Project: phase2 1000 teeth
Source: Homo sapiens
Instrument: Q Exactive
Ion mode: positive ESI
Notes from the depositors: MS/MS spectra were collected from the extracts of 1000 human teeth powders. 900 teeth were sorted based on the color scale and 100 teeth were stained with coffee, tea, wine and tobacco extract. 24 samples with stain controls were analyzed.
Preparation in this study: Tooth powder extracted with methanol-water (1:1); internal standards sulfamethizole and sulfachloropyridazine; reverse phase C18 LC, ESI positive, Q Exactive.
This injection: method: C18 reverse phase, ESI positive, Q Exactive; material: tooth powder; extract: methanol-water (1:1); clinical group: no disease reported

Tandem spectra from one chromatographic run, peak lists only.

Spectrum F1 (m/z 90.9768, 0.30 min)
<peaks>
    79.0182 Th, 11
    80.0347 Th, 32
    81.0333 Th, 81
    82.0140 Th, 15
    82.0527 Th, 8
    84.0115 Th, 13
    90.9768 Th, 100
</peaks>

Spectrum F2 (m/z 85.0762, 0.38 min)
<peaks>
    84.9599 Th, 2
    85.0399 Th, 16
    85.0479 Th, 18
    85.0762 Th, 100
</peaks>

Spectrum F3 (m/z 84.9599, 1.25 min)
<peaks>
    79.0130 Th, 1
    84.9600 Th, 100
</peaks>

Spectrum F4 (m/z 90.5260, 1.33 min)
<peaks>
    79.0182 Th, 100
    88.0233 Th, 53
</peaks>

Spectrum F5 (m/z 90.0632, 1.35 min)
<peaks>
    79.0182 Th, 100
    88.0234 Th, 42
    90.0633 Th, 10
</peaks>

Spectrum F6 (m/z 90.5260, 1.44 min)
<peaks>
    79.0182 Th, 100
    88.0234 Th, 63
</peaks>

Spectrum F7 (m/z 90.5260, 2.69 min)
<peaks>
    76.5156 Th, 35
    79.0182 Th, 100
    88.0235 Th, 58
    90.5257 Th, 7
</peaks>

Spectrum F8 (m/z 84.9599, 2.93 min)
<peaks>
    80.9641 Th, 3
    81.9763 Th, 3
    84.9598 Th, 100
</peaks>

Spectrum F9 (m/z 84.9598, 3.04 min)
<peaks>
    84.9599 Th, 100
    85.0398 Th, 16
    85.0479 Th, 7
    85.0763 Th, 25
    85.0843 Th, 4
</peaks>

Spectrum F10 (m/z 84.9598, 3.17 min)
<peaks>
    84.9599 Th, 100
    85.0284 Th, 4
    85.0398 Th, 19
    85.0652 Th, 4
    85.0761 Th, 23
    85.0847 Th, 4
</peaks>

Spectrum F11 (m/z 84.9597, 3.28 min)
<peaks>
    84.9599 Th, 100
    85.0283 Th, 3
    85.0399 Th, 17
    85.0762 Th, 22
    85.0843 Th, 6
</peaks>

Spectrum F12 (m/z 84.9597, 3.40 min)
<peaks>
    84.9599 Th, 100
    85.0396 Th, 19
    85.0480 Th, 4
    85.0652 Th, 6
    85.0761 Th, 15
    85.0841 Th, 5
</peaks>
